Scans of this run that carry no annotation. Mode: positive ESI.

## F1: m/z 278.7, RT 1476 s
Ion m/z	abundance
148.8	286
165.9	58
166.6	442
198.3	43
202.8	45
204.0	822
204.7	999
219.8	50
232.3	159
260.6	162
264.7	42
278.7	127

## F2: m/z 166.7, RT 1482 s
Ion m/z	abundance
80.9	52
90.5	30
104.8	51
120.3	115
122.6	44
134.5	21
138.9	41
148.5	402
149.3	52
150.1	71
166.8	999

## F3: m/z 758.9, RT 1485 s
Ion m/z	abundance
266.7	60
280.8	253
282.3	67
283.6	59
284.7	82
298.0	239
298.6	893
299.5	263
312.5	115
354.9	75
358.5	183
359.3	54
372.4	71
386.5	41
428.7	614
429.8	166
461.2	50
502.2	79
502.8	999
503.8	308
740.5	231
758.7	115

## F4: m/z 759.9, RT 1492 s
Ion m/z	abundance
266.7	65
280.9	145
281.9	127
282.9	75
297.6	110
298.6	999
299.6	371
300.5	146
313.5	47
326.0	63
355.9	85
356.8	66
358.3	150
359.6	75
360.4	59
414.5	45
428.7	219
429.8	357
430.7	249
502.8	371
503.7	650
504.7	402
520.3	48
617.9	44
741.6	72
759.8	143

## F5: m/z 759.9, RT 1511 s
Ion m/z	abundance
266.7	116
280.7	100
282.0	64
282.7	132
296.7	60
297.9	210
298.6	913
299.5	794
300.6	233
312.6	103
313.6	95
329.6	53
343.4	67
344.5	83
354.7	57
355.8	79
357.3	53
358.4	163
359.4	157
360.4	115
428.8	314
429.8	501
430.7	309
502.6	458
503.7	999
504.8	480
741.6	79
759.8	247

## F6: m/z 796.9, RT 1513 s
Ion m/z	abundance
612.3	674
638.4	196
735.0	999
796.8	729

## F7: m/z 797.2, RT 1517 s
Ion m/z	abundance
401.3	514
470.9	265
523.2	826
537.0	146
553.2	999
761.2	820
797.4	143

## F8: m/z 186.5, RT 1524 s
Ion m/z	abundance
126.4	68
150.5	70
154.8	52
155.8	46
158.0	85
167.7	140
168.7	999
172.6	150
186.8	222

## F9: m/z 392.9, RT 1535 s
Ion m/z	abundance
112.7	69
148.9	693
149.9	395
150.9	73
166.8	186
167.7	112
258.5	74
260.1	169
260.8	315
261.5	478
278.6	407
279.7	999
280.7	146

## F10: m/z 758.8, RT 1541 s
Ion m/z	abundance
266.7	53
280.8	124
282.1	77
283.6	46
298.4	999
299.5	158
312.6	133
313.6	47
354.7	101
358.3	117
428.8	474
429.8	149
502.7	955
503.7	360
518.2	45
740.6	152

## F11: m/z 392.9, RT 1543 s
Ion m/z	abundance
113.6	48
148.8	717
149.9	319
151.0	52
166.7	345
167.7	102
168.7	83
259.9	89
260.7	363
261.5	410
262.4	41
278.7	521
279.7	999
280.7	124

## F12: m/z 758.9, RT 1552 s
Ion m/z	abundance
266.5	78
280.9	103
282.4	113
296.5	46
298.3	748
299.6	240
312.5	49
354.6	78
358.4	112
359.3	63
415.6	42
428.7	486
429.8	194
502.6	999
503.8	305
740.5	111

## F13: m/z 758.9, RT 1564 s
Ion m/z	abundance
266.9	46
280.9	79
282.3	54
298.4	701
299.4	144
312.5	115
354.8	88
358.5	130
372.3	44
428.7	599
429.6	126
502.1	81
502.7	999
503.7	331
534.4	48
740.8	140
758.8	48

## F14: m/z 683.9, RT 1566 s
Ion m/z	abundance
354.7	140
358.4	318
428.7	999
683.9	109

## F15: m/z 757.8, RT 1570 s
Ion m/z	abundance
266.6	62
280.8	109
282.4	74
284.4	54
296.7	63
297.8	159
298.4	999
312.7	78
354.7	93
358.2	249
372.3	42
386.0	43
428.7	586
502.1	68
502.8	644
518.6	74
534.5	104

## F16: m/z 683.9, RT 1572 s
Ion m/z	abundance
238.4	43
298.5	45
354.8	111
358.4	281
427.3	44
428.8	999
460.6	48
683.8	202

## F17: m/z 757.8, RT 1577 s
Ion m/z	abundance
266.7	88
280.7	121
282.4	76
296.8	71
297.8	54
298.5	999
312.4	190
341.1	45
354.8	47
358.4	343
372.6	51
414.8	74
428.7	280
446.0	42
502.7	784
757.8	82

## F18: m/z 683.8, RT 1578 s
Ion m/z	abundance
354.7	57
358.4	272
370.7	58
428.7	999
683.8	160

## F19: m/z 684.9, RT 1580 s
Ion m/z	abundance
298.6	80
299.4	42
341.9	40
354.8	165
355.8	45
358.3	130
359.4	211
370.5	41
373.5	42
428.7	999
429.8	506
460.4	119
666.9	46
683.0	83
685.0	90

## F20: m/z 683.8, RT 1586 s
Ion m/z	abundance
354.7	67
358.3	183
372.6	40
386.3	50
428.7	999
444.4	46
683.9	123

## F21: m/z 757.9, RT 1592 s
Ion m/z	abundance
266.8	86
280.9	130
282.0	50
297.9	197
298.5	999
312.5	131
325.1	42
354.9	193
358.3	227
414.6	87
428.8	381
444.5	51
446.4	52
502.6	793
740.5	48
757.8	53

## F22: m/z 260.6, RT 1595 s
Ion m/z	abundance
98.6	146
129.0	42
145.5	148
155.7	149
157.4	81
158.6	74
182.8	135
184.6	65
197.0	126
206.7	97
213.0	251
224.7	71
227.3	40
228.9	94
242.6	999
243.4	133
246.6	60
260.9	389

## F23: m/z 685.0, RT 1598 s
Ion m/z	abundance
268.9	44
354.6	71
355.8	53
356.8	71
358.4	198
359.5	208
372.5	49
428.6	477
429.7	999
444.8	50
459.8	46
666.6	90
684.9	326

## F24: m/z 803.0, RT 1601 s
Ion m/z	abundance
435.7	184
503.0	998
553.3	347
606.3	521
645.7	358
689.9	282
695.9	999
758.9	358
771.5	501
784.4	105

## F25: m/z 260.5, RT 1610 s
Ion m/z	abundance
127.8	67
136.5	59
140.9	54
185.5	116
196.8	123
202.0	48
214.5	44
224.7	109
225.6	75
228.8	117
242.5	999
245.2	97
260.1	526

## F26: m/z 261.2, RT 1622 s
Ion m/z	abundance
86.8	79
122.4	170
148.5	180
149.3	32
211.8	62
212.7	43
225.6	41
228.6	50
231.8	49
232.8	43
242.7	182
244.6	169
260.8	999

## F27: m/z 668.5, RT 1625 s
Ion m/z	abundance
245.0	141
336.8	616
473.4	999
480.8	405
498.2	153
507.9	60
513.6	379
633.0	273
653.7	543
659.9	440

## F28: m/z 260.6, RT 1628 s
Ion m/z	abundance
98.9	32
126.4	41
128.8	146
154.8	155
168.6	67
175.1	73
184.9	45
196.3	61
196.9	53
200.9	53
213.1	33
215.0	48
224.4	99
225.8	86
241.6	94
242.6	599
260.9	999

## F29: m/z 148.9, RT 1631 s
Ion m/z	abundance
92.7	38
104.7	114
116.5	126
121.7	34
123.0	11
129.7	16
130.6	67
132.8	16
134.5	55
148.8	999

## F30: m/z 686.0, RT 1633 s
Ion m/z	abundance
225.0	40
238.3	78
325.5	98
354.7	96
355.7	118
356.7	85
358.6	176
359.3	49
360.4	208
428.8	690
429.7	772
430.7	999
445.9	60
460.8	174
461.6	44
462.5	151
583.8	63
667.3	97
684.2	239
686.1	106

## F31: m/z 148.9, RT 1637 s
Ion m/z	abundance
72.6	73
104.8	32
116.4	39
119.6	20
121.8	29
130.6	83
133.0	30
134.6	17
148.8	999

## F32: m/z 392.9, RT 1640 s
Ion m/z	abundance
112.5	63
113.7	41
148.9	620
149.9	310
150.9	47
166.6	262
167.6	209
260.5	433
261.5	479
278.3	151
278.9	457
279.7	999
280.6	84

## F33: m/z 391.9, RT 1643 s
Ion m/z	abundance
112.6	51
148.8	633
166.7	247
259.4	106
260.4	575
278.7	999

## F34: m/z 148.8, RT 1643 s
Ion m/z	abundance
72.7	42
84.6	18
104.9	26
116.6	111
120.5	19
121.6	86
130.5	54
134.5	43
138.9	10
148.8	999

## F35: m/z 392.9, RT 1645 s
Ion m/z	abundance
113.6	45
148.8	999
149.9	387
150.9	91
166.7	286
167.6	195
168.9	60
259.8	237
260.6	220
261.4	519
278.6	674
279.7	923
280.8	94
375.9	51

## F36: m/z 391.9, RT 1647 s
Ion m/z	abundance
112.4	73
148.9	641
166.7	292
260.3	700
278.6	999

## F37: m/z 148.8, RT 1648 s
Ion m/z	abundance
72.5	52
85.7	25
116.5	24
120.8	17
130.0	65
130.9	120
131.8	20
133.8	51
148.9	999

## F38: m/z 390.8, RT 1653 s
Ion m/z	abundance
148.8	999
166.6	454
260.4	337
278.6	994

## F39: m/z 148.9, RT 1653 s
Ion m/z	abundance
58.7	21
72.5	35
99.7	21
104.9	43
116.5	103
121.4	22
129.4	30
130.8	27
132.8	44
134.5	36
148.9	999

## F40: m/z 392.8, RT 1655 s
Ion m/z	abundance
112.6	92
148.8	699
149.9	434
162.9	44
166.7	340
167.6	161
258.9	54
260.4	452
261.4	711
278.7	667
279.7	999

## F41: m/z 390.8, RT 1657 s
Ion m/z	abundance
112.6	61
148.8	936
166.6	422
260.4	299
278.6	999

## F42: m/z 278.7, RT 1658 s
Ion m/z	abundance
120.4	47
146.6	78
148.2	59
148.9	276
166.7	344
204.5	999
222.6	63
242.4	40
250.8	41
260.8	103
261.9	52
279.1	168

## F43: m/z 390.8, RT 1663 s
Ion m/z	abundance
112.4	59
148.8	999
166.6	516
259.9	162
260.5	181
277.6	40
278.6	986

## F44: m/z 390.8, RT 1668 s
Ion m/z	abundance
112.5	57
148.8	999
166.6	548
260.4	301
278.6	799

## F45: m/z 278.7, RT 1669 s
Ion m/z	abundance
148.8	999
166.5	708
172.9	205
178.6	107
202.3	154
203.8	174
204.5	674
213.3	83
220.9	136
241.3	44
242.2	157
259.3	81
260.7	391
278.9	916

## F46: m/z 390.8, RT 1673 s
Ion m/z	abundance
148.9	930
166.6	531
260.4	278
278.6	999

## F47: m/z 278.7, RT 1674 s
Ion m/z	abundance
148.7	167
165.8	49
166.6	765
196.7	110
203.7	54
204.5	999
234.9	103
260.5	168
278.9	187

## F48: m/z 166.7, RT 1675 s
Ion m/z	abundance
96.7	40
104.8	29
119.9	128
121.0	138
138.9	37
147.9	66
148.7	444
166.9	999

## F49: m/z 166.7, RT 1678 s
Ion m/z	abundance
106.6	44
119.9	103
120.8	95
122.9	38
124.4	67
130.5	76
134.7	42
137.8	52
138.7	80
148.8	711
166.8	999

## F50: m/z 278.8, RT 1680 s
Ion m/z	abundance
122.8	44
148.8	615
165.7	85
166.6	385
180.7	70
203.5	46
204.5	999
234.6	62
246.6	69
260.5	267
278.7	67

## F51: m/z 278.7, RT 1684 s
Ion m/z	abundance
138.3	95
148.8	189
166.6	357
204.5	999
220.6	53
222.6	46
233.0	49
242.8	41
250.9	61
260.3	162
278.9	62

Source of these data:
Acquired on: LCQ Advantage
Run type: medium control
Treatment: untreated
Project: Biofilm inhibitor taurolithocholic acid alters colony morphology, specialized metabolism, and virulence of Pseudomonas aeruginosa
